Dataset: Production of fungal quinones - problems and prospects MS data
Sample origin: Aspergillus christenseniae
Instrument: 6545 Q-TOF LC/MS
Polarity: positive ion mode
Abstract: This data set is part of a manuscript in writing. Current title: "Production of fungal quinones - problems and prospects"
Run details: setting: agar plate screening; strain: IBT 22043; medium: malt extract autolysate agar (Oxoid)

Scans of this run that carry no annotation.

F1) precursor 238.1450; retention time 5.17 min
#1 43.054 6
#2 81.032 14
#3 120.077 53
#4 121.067 23
#5 123.043 10
#6 123.068 76
#7 134.058 26
#8 136.076 50
#9 140.070 52
#10 150.090 23
#11 192.137 100
#12 192.171 2
#13 220.177 19
#14 238.144 75

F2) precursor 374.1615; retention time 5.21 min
#1 149.133 2
#2 174.148 4
#3 233.079 4
#4 243.063 7
#5 281.157 1
#6 287.193 3
#7 288.859 1
#8 328.947 2
#9 374.158 100

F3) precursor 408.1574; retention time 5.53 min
#1 185.977 3
#2 186.221 36
#3 186.968 2
#4 186.987 1
#5 187.016 1
#6 187.226 22
#7 188.939 1
#8 221.015 4
#9 263.081 9
#10 291.076 1
#11 291.213 4
#12 309.085 2
#13 362.147 3
#14 367.156 5
#15 370.820 1
#16 390.140 1
#17 390.652 1
#18 408.155 100

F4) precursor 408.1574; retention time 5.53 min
#1 44.048 7
#2 92.054 2
#3 97.065 2
#4 160.060 2
#5 186.221 100
#6 187.224 29
#7 193.086 6
#8 202.038 8
#9 238.113 1
#10 245.070 9
#11 263.081 56
#12 291.075 76
#13 291.129 1
#14 294.247 2
#15 309.086 10
#16 346.150 5
#17 362.147 8
#18 377.136 1
#19 408.155 37

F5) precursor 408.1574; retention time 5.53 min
#1 57.068 4
#2 72.079 4
#3 130.158 27
#4 131.161 9
#5 152.999 5
#6 180.081 6
#7 186.085 2
#8 186.222 71
#9 187.224 47
#10 203.046 2
#11 204.067 15
#12 205.075 6
#13 206.081 21
#14 206.114 3
#15 207.090 8
#16 209.144 1
#17 215.995 8
#18 219.069 2
#19 235.087 9
#20 236.980 1
#21 245.064 2
#22 253.089 7
#23 261.296 1
#24 261.710 2
#25 263.048 3
#26 263.082 100
#27 263.183 2
#28 279.081 6

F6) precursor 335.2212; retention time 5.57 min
#1 139.037 2
#2 289.154 8
#3 289.947 3
#4 299.198 1
#5 317.205 8
#6 319.989 3
#7 332.032 4
#8 335.219 100

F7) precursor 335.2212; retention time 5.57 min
#1 69.068 8
#2 233.079 18
#3 328.747 33
#4 335.220 100

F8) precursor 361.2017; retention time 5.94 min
#1 127.038 100
#2 155.066 6
#3 188.826 13
#4 232.093 5
#5 331.327 7

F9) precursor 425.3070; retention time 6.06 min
#1 83.083 22
#2 95.083 5
#3 109.099 11
#4 115.074 1
#5 119.085 12
#6 119.105 1
#7 125.093 3
#8 147.118 3
#9 161.133 4
#10 171.103 9
#11 175.093 6
#12 197.131 3
#13 199.145 13
#14 253.198 23
#15 253.264 1
#16 255.214 12
#17 265.177 9
#18 277.180 9
#19 333.257 8
#20 345.242 4
#21 361.292 2
#22 379.300 9
#23 407.301 1
#24 423.006 4
#25 425.305 100

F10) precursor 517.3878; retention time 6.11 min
#1 60.043 2
#2 125.059 3
#3 132.972 11
#4 136.037 3
#5 223.089 3
#6 249.947 7
#7 295.999 4
#8 415.075 6
#9 437.270 4
#10 517.385 100

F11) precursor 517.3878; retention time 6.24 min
#1 111.042 5
#2 153.136 4
#3 186.218 24
#4 417.796 5
#5 487.374 30
#6 499.373 5
#7 517.388 100

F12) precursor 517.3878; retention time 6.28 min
#1 109.062 29
#2 395.086 25
#3 397.134 5
#4 398.072 22
#5 481.366 10
#6 487.376 59
#7 490.891 3
#8 499.375 11
#9 517.387 100

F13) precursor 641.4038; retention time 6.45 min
#1 83.865 1
#2 84.081 11
#3 181.085 23
#4 199.179 8
#5 203.115 10
#6 211.183 7
#7 225.159 17
#8 231.111 15
#9 231.146 1
#10 296.064 12
#11 296.199 18
#12 296.909 7
#13 307.023 12
#14 346.213 5
#15 351.175 4
#16 381.283 7
#17 391.065 3
#18 409.284 3
#19 423.298 11
#20 444.215 1
#21 449.252 3
#22 460.657 4
#23 469.280 5
#24 528.314 12
#25 609.618 3
#26 641.402 100

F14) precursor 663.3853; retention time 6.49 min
#1 138.032 3
#2 140.030 9
#3 175.148 3
#4 261.155 2
#5 269.091 2
#6 274.187 3
#7 290.183 3
#8 380.157 4
#9 383.208 3
#10 386.218 5
#11 403.266 2
#12 417.282 3
#13 439.226 4
#14 517.295 3
#15 552.315 11
#16 563.293 1
#17 635.391 6
#18 659.319 2
#19 663.383 100

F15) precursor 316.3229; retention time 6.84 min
#1 43.054 4
#2 44.048 1
#3 45.033 1
#4 57.069 14
#5 70.065 2
#6 71.085 6
#7 72.043 1
#8 85.101 3
#9 88.075 14
#10 106.085 45
#11 298.310 1
#12 316.321 100

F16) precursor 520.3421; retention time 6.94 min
#1 86.096 1
#2 104.106 10
#3 184.073 10
#4 502.330 4
#5 520.340 100

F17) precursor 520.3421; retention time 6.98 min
#1 86.096 1
#2 104.106 10
#3 184.073 11
#4 502.328 3
#5 520.340 100

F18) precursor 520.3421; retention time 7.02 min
#1 104.107 11
#2 124.997 1
#3 184.073 13
#4 502.326 2
#5 520.340 100

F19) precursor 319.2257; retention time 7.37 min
#1 273.222 2
#2 277.217 6
#3 301.290 10
#4 301.344 1
#5 319.224 100

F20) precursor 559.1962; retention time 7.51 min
#1 73.028 8
#2 116.072 2
#3 227.102 7
#4 228.227 3
#5 229.085 23
#6 283.094 12
#7 284.243 2
#8 297.677 3
#9 299.062 2
#10 299.087 100
#11 299.159 3
#12 299.332 2
#13 404.385 3
#14 555.714 2

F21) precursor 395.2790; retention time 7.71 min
#1 54.510 47
#2 95.965 100
#3 221.142 84
#4 227.201 97

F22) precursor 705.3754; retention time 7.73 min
#1 57.034 6
#2 195.088 6
#3 347.094 6
#4 353.680 6
#5 382.180 5
#6 478.209 7
#7 702.106 2
#8 702.862 1
#9 705.374 100

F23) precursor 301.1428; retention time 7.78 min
#1 215.834 2
#2 229.068 6
#3 280.131 15
#4 301.141 100

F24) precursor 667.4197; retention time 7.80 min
#1 100.108 3
#2 168.099 18
#3 183.151 6
#4 186.222 4
#5 203.116 34
#6 204.120 2
#7 231.112 65
#8 231.189 1
#9 233.126 6
#10 305.227 2
#11 344.202 3
#12 346.207 1
#13 370.174 3
#14 370.212 22
#15 383.201 7
#16 417.310 7
#17 435.298 1
#18 443.267 4
#19 452.953 2
#20 481.381 4
#21 556.346 17
#22 557.190 2
#23 664.047 1
#24 667.418 100

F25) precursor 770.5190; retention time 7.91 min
#1 60.043 51
#2 102.090 38
#3 170.112 2
#4 203.120 3
#5 231.112 20
#6 261.156 1
#7 354.199 2
#8 372.230 2
#9 405.080 3
#10 415.948 1
#11 556.345 3
#12 558.372 3
#13 666.604 1
#14 666.878 1
#15 669.432 100
#16 669.749 1
#17 669.785 3
#18 669.884 1
#19 670.435 10
#20 670.637 1
#21 708.377 1

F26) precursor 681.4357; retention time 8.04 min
#1 84.079 4
#2 98.096 1
#3 114.127 1
#4 120.043 2
#5 142.120 1
#6 168.104 3
#7 170.117 9
#8 203.117 8
#9 204.121 1
#10 211.143 1
#11 213.157 3
#12 231.112 28
#13 232.120 1
#14 256.071 1
#15 344.199 1
#16 358.211 1
#17 360.223 3
#18 370.210 1
#19 371.014 1
#20 372.229 5
#21 439.231 2
#22 457.281 1
#23 568.349 1
#24 570.328 1
#25 570.365 12
#26 571.369 1
#27 677.834 1
#28 681.434 100

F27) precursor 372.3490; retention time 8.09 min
#1 88.075 16
#2 106.085 3
#3 311.295 11
#4 352.207 1
#5 372.347 100

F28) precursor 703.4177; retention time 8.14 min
#1 170.982 2
#2 302.737 1
#3 359.310 3
#4 361.700 14
#5 525.676 4
#6 539.426 5
#7 610.481 5
#8 698.994 1
#9 703.416 100

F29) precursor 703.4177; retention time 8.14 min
#1 190.086 6
#2 231.109 5
#3 288.189 5
#4 288.213 1
#5 361.200 5
#6 362.206 11
#7 380.196 4
#8 445.309 10
#9 632.876 8
#10 675.415 5
#11 703.415 100

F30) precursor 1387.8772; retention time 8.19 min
#1 683.440 1
#2 705.429 100
#3 705.534 1
#4 706.197 1
#5 706.433 12
#6 1385.006 1
#7 1387.867 18

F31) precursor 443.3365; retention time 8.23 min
#1 57.068 78
#2 87.044 38
#3 107.083 52
#4 153.022 28
#5 260.291 3
#6 323.187 10
#7 409.209 33
#8 441.751 5
#9 443.336 100

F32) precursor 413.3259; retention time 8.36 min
#1 43.016 30
#2 69.068 51
#3 162.137 11
#4 168.040 83
#5 319.192 16
#6 413.325 100

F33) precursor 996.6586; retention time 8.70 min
#1 109.103 1
#2 133.100 6
#3 134.043 1
#4 145.100 1
#5 149.095 1
#6 171.104 1
#7 189.111 2
#8 337.202 2
#9 351.181 1
#10 379.335 24
#11 380.339 2
#12 467.276 1
#13 485.289 23
#14 486.292 2
#15 996.657 100

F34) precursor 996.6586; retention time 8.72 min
#1 57.068 1
#2 69.068 1
#3 85.027 1
#4 121.098 1
#5 123.079 1
#6 125.131 2
#7 133.101 6
#8 134.043 1
#9 139.147 1
#10 147.080 1
#11 149.095 2
#12 169.086 1
#13 177.162 1
#14 189.110 2
#15 231.210 1
#16 309.255 1
#17 337.202 2
#18 351.182 1
#19 379.336 26
#20 380.338 1
#21 485.289 36
#22 485.858 1
#23 512.372 1
#24 996.657 100

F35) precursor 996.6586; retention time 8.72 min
#1 67.052 1
#2 85.063 2
#3 111.079 2
#4 125.131 2
#5 133.100 33
#6 134.043 2
#7 147.081 2
#8 149.095 5
#9 150.097 2
#10 159.117 2
#11 171.101 2
#12 189.111 13
#13 247.130 1
#14 251.179 2
#15 253.193 3
#16 295.243 1
#17 309.257 4
#18 319.191 2
#19 337.202 12
#20 337.287 2
#21 351.180 5
#22 379.336 100
#23 380.340 9
#24 467.276 2
#25 485.289 71
#26 486.292 5
#27 512.372 2
#28 996.657 18

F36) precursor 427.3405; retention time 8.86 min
#1 41.037 85
#2 57.068 22
#3 95.084 100
#4 108.087 28
#5 144.093 41
#6 144.124 7
#7 144.149 4
#8 161.097 16
#9 427.338 66

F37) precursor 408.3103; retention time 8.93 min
#1 57.068 6
#2 60.045 6
#3 73.064 9
#4 81.016 28
#5 85.101 4
#6 86.096 10
#7 102.090 9
#8 136.071 7
#9 150.089 11
#10 164.103 6
#11 165.110 7
#12 177.111 15
#13 177.162 6
#14 178.120 11
#15 179.127 8
#16 186.221 50
#17 187.224 48
#18 192.136 11
#19 220.167 22
#20 221.173 92
#21 250.177 100
#22 254.122 7
#23 266.173 7
#24 267.174 12
#25 362.304 11
#26 367.202 10
#27 391.343 17
#28 406.291 11

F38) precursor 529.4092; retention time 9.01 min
#1 60.043 1
#2 123.079 2
#3 269.137 2
#4 271.170 2
#5 293.736 1
#6 301.202 3
#7 302.275 2
#8 315.215 1
#9 319.686 1
#10 330.235 2
#11 342.768 4
#12 367.255 3
#13 379.334 2
#14 479.283 2
#15 521.367 2
#16 526.017 1
#17 526.084 1
#18 526.438 3
#19 526.485 1
#20 529.406 100

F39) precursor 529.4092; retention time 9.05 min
#1 94.068 8
#2 110.029 2
#3 115.074 2
#4 147.077 4
#5 292.094 4
#6 341.174 1
#7 378.225 2
#8 421.239 4
#9 525.970 2
#10 526.144 1
#11 526.303 2
#12 529.404 100

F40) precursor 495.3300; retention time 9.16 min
#1 121.060 18
#2 165.052 100
#3 165.150 1
#4 184.200 1
#5 244.178 3
#6 257.246 2
#7 353.264 11
#8 369.238 1
#9 408.231 1
#10 409.230 1
#11 451.338 44
#12 454.236 4
#13 479.389 2
#14 495.328 31

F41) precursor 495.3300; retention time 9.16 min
#1 69.031 3
#2 89.058 5
#3 121.061 30
#4 165.052 100
#5 208.051 2
#6 213.039 5
#7 263.111 3
#8 281.135 3
#9 323.198 1
#10 353.263 3
#11 369.238 10
#12 380.203 2
#13 408.230 3
#14 451.340 27
#15 452.338 6
#16 455.103 1
#17 495.329 12

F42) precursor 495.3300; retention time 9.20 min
#1 41.044 1
#2 59.048 10
#3 121.062 18
#4 165.052 100
#5 165.078 3
#6 165.119 1
#7 267.121 2
#8 289.117 24
#9 289.153 2
#10 369.240 31
#11 397.313 3
#12 408.231 20
#13 409.029 1
#14 421.351 5
#15 451.337 50
#16 451.696 2
#17 452.482 2
#18 454.248 1
#19 454.336 4
#20 455.243 11
#21 478.428 10
#22 492.201 3
#23 495.326 100

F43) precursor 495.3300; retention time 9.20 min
#1 121.060 73
#2 133.175 12
#3 145.047 6
#4 165.049 100
#5 228.198 17
#6 369.238 44
#7 378.224 33
#8 384.115 5
#9 407.239 3
#10 419.182 25
#11 419.218 3
#12 451.340 23
#13 454.335 38
#14 495.327 68

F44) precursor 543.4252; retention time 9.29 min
#1 186.236 1
#2 285.185 2
#3 410.314 1
#4 429.283 2
#5 477.271 1
#6 516.195 1
#7 527.366 1
#8 529.240 2
#9 537.715 3
#10 543.423 100

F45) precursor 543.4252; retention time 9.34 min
#1 73.064 3
#2 101.058 1
#3 101.094 4
#4 109.101 5
#5 134.042 2
#6 197.111 2
#7 214.083 1
#8 340.298 1
#9 383.330 3
#10 411.296 3
#11 495.519 1
#12 526.469 1
#13 540.303 1
#14 543.423 100

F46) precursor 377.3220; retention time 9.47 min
#1 83.083 11
#2 109.869 3
#3 157.101 12
#4 159.898 2
#5 169.048 1
#6 215.185 1
#7 253.192 4
#8 264.102 2
#9 281.224 1
#10 293.227 8
#11 307.241 7
#12 331.780 1
#13 375.734 1
#14 377.321 100

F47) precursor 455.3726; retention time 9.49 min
#1 43.015 11
#2 455.369 100

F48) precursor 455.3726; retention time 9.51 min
#1 59.048 31
#2 70.062 18
#3 123.040 17
#4 204.076 4
#5 441.392 2
#6 455.371 100

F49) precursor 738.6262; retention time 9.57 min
#1 115.074 3
#2 157.116 1
#3 233.173 2
#4 291.951 1
#5 389.771 1
#6 502.878 3
#7 533.351 1
#8 597.483 2
#9 703.349 1
#10 720.575 2
#11 734.698 1
#12 734.967 1
#13 735.184 1
#14 735.454 1
#15 736.063 1
#16 738.623 100

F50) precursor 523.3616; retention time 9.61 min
#1 57.068 6
#2 67.015 2
#3 121.063 14
#4 147.101 5
#5 150.975 4
#6 165.052 100
#7 165.123 2
#8 237.220 8
#9 237.250 1
#10 301.276 3
#11 308.729 4
#12 330.723 11
#13 339.239 4
#14 341.214 2
#15 371.238 3
#16 381.297 5
#17 436.265 3
#18 452.232 2
#19 479.370 28
#20 479.494 2
#21 479.683 2
#22 479.713 3
#23 479.802 3
#24 505.454 2
#25 519.986 2
#26 523.359 40

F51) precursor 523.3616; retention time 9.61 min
#1 86.095 3
#2 89.058 2
#3 121.061 17
#4 165.052 100
#5 261.156 1
#6 279.155 4
#7 381.297 6
#8 381.660 3
#9 421.237 2
#10 443.295 3
#11 479.372 19
#12 505.283 2
#13 505.310 3
#14 507.397 1
